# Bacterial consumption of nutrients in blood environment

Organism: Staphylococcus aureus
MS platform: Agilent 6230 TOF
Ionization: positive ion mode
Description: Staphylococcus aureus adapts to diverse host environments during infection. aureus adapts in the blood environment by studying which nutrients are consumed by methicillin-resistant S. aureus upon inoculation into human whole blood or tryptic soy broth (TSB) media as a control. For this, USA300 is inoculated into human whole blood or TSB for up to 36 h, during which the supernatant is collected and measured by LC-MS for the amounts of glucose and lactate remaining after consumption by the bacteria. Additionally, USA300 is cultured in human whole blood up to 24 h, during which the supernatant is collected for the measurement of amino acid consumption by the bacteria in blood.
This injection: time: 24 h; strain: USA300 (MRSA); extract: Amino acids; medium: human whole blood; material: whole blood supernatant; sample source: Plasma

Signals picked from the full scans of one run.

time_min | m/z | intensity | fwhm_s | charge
8.91 | 578.771 | 9.3e3 | 21 | -
8.91 | 182.136 | 8.4e3 | 21 | -
8.91 | 215.963 | 6.9e3 | 21 | -
8.93 | 567.287 | 1.5e4 | 15 | 1
8.93 | 494.817 | 1.2e4 | 100 | -
8.93 | 197.155 | 6.6e3 | 12 | -
8.94 | 229.162 | 3.5e4 | 51 | -
8.94 | 578.778 | 9.5e3 | 68 | -
8.94 | 636.427 | 6.9e3 | 298 | -
8.96 | 473.103 | 2.0e4 | 21 | -
8.96 | 262.179 | 1.4e4 | 21 | -
8.96 | 591.388 | 1.1e4 | 21 | -
8.96 | 192.908 | 1.0e4 | 21 | -
8.96 | 354.226 | 1.0e4 | 21 | -
8.96 | 276.871 | 1.0e4 | 21 | -
8.96 | 662.736 | 8.6e3 | 65 | -
8.96 | 497.257 | 8.5e3 | 18 | -
8.96 | 199.176 | 8.3e3 | 21 | -
8.99 | 400.132 | 2.9e4 | 245 | -
8.99 | 445.303 | 9.5e3 | 162 | -
8.99 | 199.186 | 7.6e3 | 23 | -
8.99 | 88.112 | 6.7e3 | 20 | -
9.01 | 146.108 | 1.6e4 | 15 | -
9.01 | 401.123 | 1.4e4 | 21 | -
9.01 | 401.267 | 9.5e3 | 21 | -
9.01 | 460.310 | 7.2e3 | 21 | -
9.01 | 504.334 | 6.6e3 | 18 | -
9.01 | 444.794 | 6.3e3 | 21 | -
9.03 | 484.270 | 3.4e4 | 9 | -
9.03 | 276.882 | 9.9e3 | 64 | -
9.03 | 357.249 | 7.5e3 | 137 | -
9.03 | 89.066 | 6.7e3 | 45 | -
9.04 | 503.342 | 1.6e4 | 233 | -
9.04 | 292.131 | 8.4e3 | 65 | -
9.04 | 585.273 | 6.3e3 | 12 | -
9.06 | 471.105 | 3.0e4 | 21 | -
9.06 | 516.243 | 1.7e4 | 21 | -
9.06 | 233.078 | 1.6e4 | 21 | -
9.06 | 90.087 | 1.5e4 | 21 | -
9.06 | 188.199 | 1.4e4 | 21 | -
9.06 | 277.105 | 1.2e4 | 21 | -
9.06 | 124.012 | 7.2e3 | 21 | -
9.06 | 391.079 | 6.9e3 | 21 | -
9.06 | 435.202 | 6.9e3 | 18 | -
9.06 | 680.473 | 6.7e3 | 12 | -
9.08 | 594.753 | 1.0e4 | 56 | -
9.08 | 116.121 | 1.0e4 | 18 | -
9.11 | 400.124 | 2.8e4 | 21 | -
9.11 | 160.130 | 1.7e4 | 21 | -
9.11 | 394.353 | 1.5e4 | 21 | -
9.11 | 256.168 | 1.4e4 | 21 | -
9.11 | 447.140 | 1.4e4 | 21 | -
9.11 | 442.796 | 1.4e4 | 21 | -
9.11 | 208.882 | 1.3e4 | 21 | -
9.11 | 510.784 | 1.3e4 | 21 | -
9.11 | 422.303 | 1.2e4 | 21 | -
9.11 | 112.891 | 1.0e4 | 21 | -
9.11 | 78.087 | 9.9e3 | 21 | -
9.11 | 278.210 | 9.1e3 | 21 | -
9.11 | 678.710 | 8.7e3 | 53 | -
9.11 | 158.151 | 8.5e3 | 21 | -
9.11 | 424.286 | 8.2e3 | 12 | -
9.11 | 292.119 | 8.2e3 | 21 | -
9.11 | 133.083 | 7.0e3 | 21 | -
9.11 | 416.046 | 6.7e3 | 21 | -
9.11 | 88.103 | 6.7e3 | 21 | -
9.11 | 385.280 | 6.4e3 | 10 | -
9.13 | 591.394 | 1.0e4 | 250 | -
9.13 | 180.976 | 7.3e3 | 60 | -
9.13 | 360.844 | 6.9e3 | 58 | -
9.14 | 290.858 | 2.5e4 | 52 | -
9.14 | 358.845 | 2.1e4 | 61 | -
9.14 | 510.792 | 1.3e4 | 61 | -
9.14 | 208.894 | 1.2e4 | 54 | -
9.14 | 113.005 | 9.9e3 | 118 | -
9.14 | 397.239 | 7.5e3 | 9 | -
9.14 | 231.111 | 7.5e3 | 40 | -
9.14 | 147.104 | 6.9e3 | 13 | -
9.16 | 171.183 | 3.7e4 | 21 | -
9.16 | 123.009 | 3.3e4 | 21 | -
9.16 | 415.282 | 2.8e4 | 21 | 1
9.16 | 194.116 | 2.0e4 | 21 | -
9.16 | 69.041 | 1.6e4 | 21 | -
9.16 | 405.107 | 1.4e4 | 21 | -
9.16 | 178.123 | 1.3e4 | 21 | -
9.16 | 163.948 | 1.3e4 | 21 | -
9.16 | 311.127 | 1.1e4 | 18 | -
9.16 | 133.132 | 9.9e3 | 18 | -
9.16 | 112.995 | 9.7e3 | 21 | -
9.16 | 594.746 | 9.5e3 | 21 | -
9.16 | 445.293 | 9.2e3 | 21 | -
9.16 | 365.163 | 8.4e3 | 21 | -
9.16 | 83.056 | 8.0e3 | 21 | -
9.16 | 489.316 | 8.0e3 | 15 | 1
9.16 | 180.964 | 7.6e3 | 21 | -
9.16 | 142.110 | 7.0e3 | 21 | -
9.16 | 266.153 | 6.9e3 | 21 | -
9.18 | 241.165 | 2.5e4 | 44 | -
9.18 | 401.132 | 1.4e4 | 184 | -
9.18 | 679.443 | 7.1e3 | 234 | -
9.18 | 372.267 | 6.6e3 | 45 | -
9.18 | 444.805 | 6.3e3 | 56 | -
9.19 | 526.773 | 1.1e4 | 19 | -
9.19 | 556.282 | 6.7e3 | 218 | -
9.21 | 610.728 | 7.3e3 | 48 | -
9.23 | 442.806 | 1.5e4 | 55 | -
9.23 | 163.959 | 1.4e4 | 55 | -
9.23 | 416.292 | 9.6e3 | 193 | -
9.23 | 458.780 | 6.4e3 | 41 | -
9.24 | 484.316 | 2.4e4 | 10 | 2
9.24 | 567.285 | 1.5e4 | 16 | 2
9.24 | 575.271 | 1.0e4 | 16 | 2
9.26 | 459.318 | 2.1e4 | 183 | -
9.26 | 927.659 | 1.4e4 | 15 | -
9.26 | 472.333 | 1.3e4 | 15 | 2
9.26 | 547.368 | 1.2e4 | 248 | 1
9.26 | 526.308 | 1.1e4 | 11 | -
9.26 | 374.819 | 1.0e4 | 47 | -
9.26 | 568.290 | 7.6e3 | 15 | -
9.28 | 517.303 | 9.2e3 | 13 | -
9.29 | 321.147 | 9.3e3 | 66 | -
9.29 | 292.857 | 8.7e3 | 50 | -
9.31 | 415.281 | 3.1e4 | 24 | -
9.31 | 484.256 | 2.9e4 | 24 | -
9.31 | 294.206 | 2.7e4 | 24 | 1
9.31 | 417.040 | 2.0e4 | 24 | -
9.31 | 262.179 | 1.5e4 | 24 | -
9.31 | 442.796 | 1.4e4 | 24 | -
9.31 | 338.341 | 1.2e4 | 24 | -
9.31 | 269.099 | 1.0e4 | 24 | -
9.31 | 473.326 | 8.6e3 | 24 | -
9.31 | 435.202 | 8.2e3 | 24 | -
9.31 | 453.211 | 8.1e3 | 24 | -
9.31 | 357.240 | 7.5e3 | 24 | -
9.31 | 180.964 | 7.4e3 | 24 | -
9.33 | 179.092 | 2.3e4 | 24 | -
9.33 | 186.219 | 2.3e4 | 24 | -
9.33 | 358.834 | 2.0e4 | 24 | -
9.33 | 200.066 | 1.9e4 | 15 | -
9.33 | 503.335 | 1.5e4 | 24 | 1
9.33 | 328.284 | 1.3e4 | 24 | -
9.33 | 354.226 | 1.1e4 | 24 | -
9.33 | 448.254 | 1.1e4 | 24 | -
9.33 | 401.267 | 9.4e3 | 24 | -
9.33 | 108.945 | 9.0e3 | 24 | -
9.33 | 182.135 | 8.0e3 | 30 | -
9.33 | 458.771 | 7.2e3 | 24 | -
9.33 | 416.045 | 6.8e3 | 24 | -
9.33 | 360.833 | 6.3e3 | 24 | -
9.34 | 415.291 | 3.0e4 | 126 | -
9.34 | 200.078 | 1.9e4 | 26 | -
9.34 | 526.779 | 1.1e4 | 7 | -
9.34 | 401.276 | 1.0e4 | 176 | -
9.34 | 489.321 | 8.2e3 | 250 | -
9.34 | 460.317 | 7.6e3 | 198 | -
9.36 | 277.116 | 1.4e4 | 78 | -
9.36 | 505.192 | 7.8e3 | 192 | -
9.38 | 69.041 | 1.6e4 | 24 | -
9.38 | 321.134 | 8.1e3 | 24 | -
9.38 | 365.162 | 7.8e3 | 24 | -
9.38 | 231.100 | 7.1e3 | 24 | -
9.38 | 199.175 | 6.5e3 | 21 | -
9.39 | 293.174 | 6.8e3 | 15 | -
9.41 | 497.263 | 1.1e4 | 185 | -
9.41 | 365.174 | 8.7e3 | 179 | -
9.41 | 397.233 | 8.3e3 | 31 | -
9.41 | 391.091 | 7.6e3 | 39 | -
9.41 | 458.390 | 7.5e3 | 79 | -
9.41 | 245.128 | 7.1e3 | 57 | -
9.41 | 199.186 | 7.1e3 | 21 | -
9.41 | 490.230 | 6.9e3 | 41 | -
9.41 | 482.288 | 6.7e3 | 77 | -
9.43 | 371.253 | 2.5e4 | 24 | -
9.43 | 194.116 | 2.4e4 | 24 | -
9.43 | 473.103 | 2.0e4 | 24 | -
9.43 | 188.199 | 1.6e4 | 24 | -
9.43 | 87.051 | 1.3e4 | 24 | -
9.43 | 445.293 | 9.1e3 | 24 | -
9.43 | 594.745 | 8.6e3 | 24 | -
9.43 | 489.316 | 8.0e3 | 24 | -
9.43 | 555.369 | 7.9e3 | 24 | -
9.43 | 149.973 | 7.1e3 | 24 | -
9.43 | 360.977 | 6.6e3 | 24 | -
9.44 | 472.116 | 8.3e3 | 259 | -
9.44 | 100.012 | 7.7e3 | 147 | -
9.46 | 122.026 | 2.5e4 | 51 | -
9.46 | 311.136 | 1.0e4 | 151 | -
9.46 | 236.137 | 7.2e3 | 28 | -
9.46 | 512.793 | 6.5e3 | 33 | -
9.48 | 415.043 | 3.1e4 | 24 | -
9.48 | 156.045 | 2.3e4 | 24 | -
9.48 | 233.077 | 1.6e4 | 24 | -
9.48 | 426.822 | 1.5e4 | 24 | -
9.48 | 90.087 | 1.4e4 | 24 | -
9.48 | 277.105 | 1.2e4 | 24 | -
9.48 | 112.891 | 1.2e4 | 24 | -
9.48 | 311.127 | 1.1e4 | 24 | -
9.48 | 112.996 | 9.6e3 | 24 | -
9.48 | 526.759 | 9.4e3 | 15 | -
9.48 | 292.119 | 8.1e3 | 21 | -
9.48 | 472.112 | 7.0e3 | 24 | -
9.48 | 391.080 | 6.5e3 | 24 | -
9.49 | 233.087 | 1.7e4 | 104 | -
9.49 | 256.178 | 1.4e4 | 133 | -
9.49 | 141.039 | 8.4e3 | 88 | -
9.51 | 123.018 | 3.6e4 | 211 | -
9.51 | 116.125 | 1.4e4 | 25 | -
9.51 | 127.021 | 1.3e4 | 137 | -
9.51 | 424.293 | 1.0e4 | 170 | -
9.53 | 553.368 | 3.7e4 | 24 | -
9.53 | 400.124 | 2.9e4 | 24 | -
9.53 | 422.303 | 1.5e4 | 24 | 1
9.53 | 342.860 | 1.5e4 | 24 | -
9.53 | 401.123 | 1.5e4 | 24 | -
9.53 | 257.101 | 1.4e4 | 24 | -
9.53 | 447.140 | 1.4e4 | 24 | -
9.53 | 133.132 | 1.4e4 | 24 | -
9.53 | 424.287 | 9.0e3 | 24 | -
9.53 | 429.293 | 8.5e3 | 28 | -
9.53 | 494.810 | 8.3e3 | 24 | -
9.53 | 55.026 | 8.1e3 | 24 | -
9.53 | 266.153 | 7.7e3 | 24 | -
9.53 | 387.096 | 7.0e3 | 24 | -
9.53 | 482.276 | 6.6e3 | 24 | -
9.53 | 578.771 | 6.6e3 | 12 | -
9.54 | 358.987 | 9.8e3 | 268 | -
9.54 | 322.193 | 7.0e3 | 7 | -
9.56 | 257.113 | 1.6e4 | 40 | -
9.58 | 471.105 | 2.9e4 | 24 | -
9.58 | 258.898 | 2.1e4 | 24 | -
9.58 | 160.130 | 2.1e4 | 24 | -
9.58 | 124.077 | 1.6e4 | 24 | -
9.58 | 174.935 | 1.5e4 | 24 | -
9.58 | 554.373 | 1.4e4 | 24 | -
9.58 | 146.977 | 9.8e3 | 24 | -
9.58 | 129.099 | 9.7e3 | 24 | -
9.58 | 823.220 | 9.7e3 | 259 | 1
9.58 | 591.388 | 9.2e3 | 24 | -
9.58 | 114.889 | 6.6e3 | 24 | -
9.58 | 168.040 | 6.3e3 | 24 | -
9.59 | 385.294 | 6.5e3 | 10 | -
9.59 | 369.251 | 6.5e3 | 57 | -
9.61 | 355.291 | 6.5e3 | 10 | -
9.63 | 140.070 | 2.8e4 | 24 | -
9.63 | 178.122 | 2.7e4 | 24 | -
9.63 | 127.011 | 1.4e4 | 24 | -
9.63 | 120.102 | 1.0e4 | 24 | -
9.63 | 89.059 | 9.9e3 | 24 | -
9.63 | 173.073 | 9.7e3 | 24 | -
9.63 | 497.257 | 9.5e3 | 24 | -
9.63 | 410.848 | 9.0e3 | 24 | -
9.63 | 108.075 | 8.7e3 | 24 | -
9.63 | 326.886 | 8.6e3 | 24 | -
9.63 | 158.150 | 8.2e3 | 24 | -
9.63 | 561.232 | 6.5e3 | 18 | -
9.64 | 124.021 | 7.8e3 | 163 | -
9.66 | 112.901 | 1.4e4 | 88 | -
9.66 | 429.303 | 9.3e3 | 21 | -
9.66 | 181.116 | 8.4e3 | 46 | -
9.69 | 146.120 | 2.4e4 | 50 | -
9.69 | 322.198 | 7.5e3 | 7 | -
9.73 | 133.143 | 1.4e4 | 70 | -
9.73 | 137.079 | 8.8e3 | 23 | -
9.78 | 295.220 | 8.8e3 | 79 | -
9.81 | 116.125 | 1.6e4 | 17 | -
9.84 | 229.162 | 1.9e4 | 23 | -
9.84 | 125.068 | 6.8e3 | 5 | -
9.88 | 520.345 | 7.7e3 | 511 | -
9.93 | 300.977 | 1.6e4 | 18 | -
9.93 | 278.995 | 1.5e4 | 15 | -
9.93 | 212.114 | 1.0e4 | 7 | -
9.93 | 338.932 | 9.7e3 | 12 | -
9.94 | 316.951 | 1.3e4 | 16 | -
9.94 | 263.022 | 9.8e3 | 18 | -
10.03 | 207.212 | 1.7e4 | 29 | -
10.03 | 61.050 | 8.3e3 | 14 | -
10.08 | 482.410 | 8.1e3 | 199 | -
10.11 | 258.154 | 1.6e4 | 14 | -
10.11 | 136.124 | 6.5e3 | 65 | -
10.16 | 84.915 | 9.5e3 | 69 | -
10.16 | 295.216 | 8.6e3 | 17 | -
10.18 | 61.044 | 9.0e3 | 7 | -
10.21 | 293.180 | 6.6e3 | 31 | -
10.28 | 429.314 | 9.4e3 | 72 | -
10.28 | 541.252 | 6.7e3 | 32 | -
10.31 | 148.125 | 7.0e3 | 9 | -
10.31 | 273.171 | 6.7e3 | 37 | -
10.33 | 300.975 | 2.3e4 | 14 | -
10.33 | 322.957 | 1.3e4 | 14 | -
10.33 | 316.950 | 9.2e3 | 16 | -
10.33 | 490.228 | 7.4e3 | 199 | -
10.34 | 263.020 | 1.9e4 | 13 | -
10.34 | 338.932 | 1.0e4 | 15 | -
10.38 | 278.994 | 1.9e4 | 12 | -
10.38 | 285.002 | 1.2e4 | 15 | -
10.38 | 458.387 | 8.1e3 | 16 | -
10.38 | 487.362 | 7.4e3 | 98 | -
10.38 | 526.435 | 6.6e3 | 170 | -
10.41 | 92.078 | 9.2e3 | 21 | -
10.41 | 261.143 | 7.9e3 | 8 | -
10.41 | 214.140 | 7.6e3 | 12 | -
10.41 | 555.374 | 6.3e3 | 58 | -
10.43 | 255.054 | 2.7e4 | 15 | -
10.43 | 214.136 | 8.2e3 | 12 | -
10.44 | 277.112 | 7.2e3 | 14 | -
10.46 | 255.058 | 2.7e4 | 14 | -
10.46 | 394.364 | 1.8e4 | 18 | -
10.46 | 262.191 | 1.5e4 | 21 | -
10.46 | 380.348 | 6.6e3 | 15 | -
10.49 | 322.195 | 7.8e3 | 15 | -
10.49 | 96.925 | 7.1e3 | 137 | -
10.49 | 466.343 | 6.3e3 | 52 | -
10.51 | 186.231 | 2.3e4 | 21 | -
10.51 | 179.104 | 2.3e4 | 21 | -
10.51 | 448.265 | 9.7e3 | 21 | -
10.51 | 112.903 | 8.2e3 | 21 | -
10.51 | 114.100 | 7.2e3 | 18 | -
10.51 | 487.367 | 7.0e3 | 21 | -
10.51 | 136.123 | 6.7e3 | 22 | -
10.56 | 144.990 | 2.8e4 | 21 | -
10.56 | 88.111 | 2.1e4 | 24 | -
10.56 | 258.911 | 1.7e4 | 21 | -
10.56 | 82.997 | 9.9e3 | 21 | -
10.56 | 378.201 | 8.1e3 | 101 | -
10.56 | 124.930 | 7.9e3 | 21 | -
10.56 | 277.119 | 7.2e3 | 11 | -
10.58 | 315.152 | 1.2e4 | 20 | -
10.59 | 385.298 | 8.2e3 | 74 | -
10.61 | 140.039 | 3.6e4 | 21 | -
10.61 | 164.097 | 3.0e4 | 21 | -
10.61 | 298.140 | 2.4e4 | 18 | -
10.61 | 129.110 | 2.1e4 | 21 | -
10.61 | 181.114 | 1.8e4 | 18 | -
10.61 | 146.989 | 1.4e4 | 21 | -
10.61 | 328.296 | 1.2e4 | 21 | -
10.61 | 274.885 | 6.9e3 | 21 | -
10.61 | 410.860 | 6.4e3 | 18 | -
10.63 | 298.135 | 2.5e4 | 18 | -
10.63 | 116.120 | 2.2e4 | 58 | -
10.63 | 261.143 | 8.7e3 | 10 | -
10.64 | 214.059 | 1.5e4 | 11 | -
10.64 | 427.102 | 1.1e4 | 13 | -
10.64 | 155.129 | 8.5e3 | 22 | -
10.64 | 322.194 | 7.3e3 | 16 | -
10.64 | 266.160 | 7.2e3 | 23 | -
10.66 | 75.050 | 3.4e4 | 21 | -
10.66 | 197.126 | 2.8e4 | 21 | -
10.66 | 294.218 | 2.5e4 | 21 | -
10.66 | 116.125 | 2.1e4 | 12 | -
10.66 | 120.115 | 1.8e4 | 21 | -
10.66 | 108.049 | 1.7e4 | 21 | -
10.66 | 190.922 | 1.7e4 | 21 | -
10.66 | 214.064 | 1.3e4 | 12 | -
10.66 | 73.077 | 1.2e4 | 21 | -
10.66 | 61.046 | 1.2e4 | 26 | -
10.66 | 158.973 | 1.1e4 | 21 | -
10.66 | 315.156 | 1.1e4 | 18 | -
10.66 | 143.157 | 1.0e4 | 12 | -
10.66 | 158.163 | 9.7e3 | 21 | -
10.66 | 109.084 | 9.3e3 | 18 | -
10.66 | 304.090 | 8.8e3 | 15 | -
10.66 | 394.886 | 7.8e3 | 18 | -
10.66 | 185.076 | 6.7e3 | 21 | -
10.68 | 148.128 | 8.5e3 | 12 | -
10.68 | 172.192 | 7.1e3 | 134 | -
10.68 | 299.137 | 6.5e3 | 9 | -
10.69 | 166.101 | 6.8e3 | 35 | -
10.69 | 241.164 | 6.4e3 | 14 | -
10.71 | 207.071 | 9.7e3 | 29 | -
10.71 | 311.141 | 8.1e3 | 12 | -
10.74 | 178.129 | 3.1e4 | 53 | -
10.74 | 111.050 | 1.4e4 | 52 | -
10.74 | 405.118 | 1.1e4 | 39 | -
10.74 | 224.087 | 1.0e4 | 12 | -
10.74 | 229.135 | 6.8e3 | 14 | -
10.74 | 541.249 | 6.4e3 | 9 | -
10.78 | 596.401 | 1.3e4 | 12 | 2
10.78 | 604.390 | 7.8e3 | 12 | 2
10.79 | 226.162 | 3.7e4 | 13 | 1
10.79 | 217.111 | 1.2e4 | 52 | -
10.79 | 266.164 | 9.7e3 | 24 | -
10.79 | 371.267 | 9.1e3 | 24 | -
10.79 | 497.258 | 6.8e3 | 12 | -
10.79 | 191.054 | 6.7e3 | 53 | -
10.81 | 244.208 | 2.4e4 | 16 | 1
10.81 | 137.075 | 1.4e4 | 18 | -
10.83 | 148.120 | 1.1e4 | 8 | -
10.84 | 146.985 | 1.5e4 | 166 | -
10.84 | 265.181 | 1.1e4 | 19 | -
10.84 | 261.140 | 1.0e4 | 65 | -
10.84 | 369.251 | 6.9e3 | 77 | -
10.88 | 273.175 | 6.3e3 | 14 | -
10.89 | 182.131 | 8.2e3 | 25 | -
10.91 | 277.145 | 1.9e4 | 7 | -
10.91 | 290.073 | 6.3e3 | 10 | -
10.94 | 143.152 | 1.2e4 | 37 | -
10.98 | 121.122 | 3.2e4 | 12 | -
10.98 | 144.986 | 3.1e4 | 172 | -
10.98 | 165.106 | 1.1e4 | 16 | -
10.98 | 61.083 | 8.9e3 | 21 | -
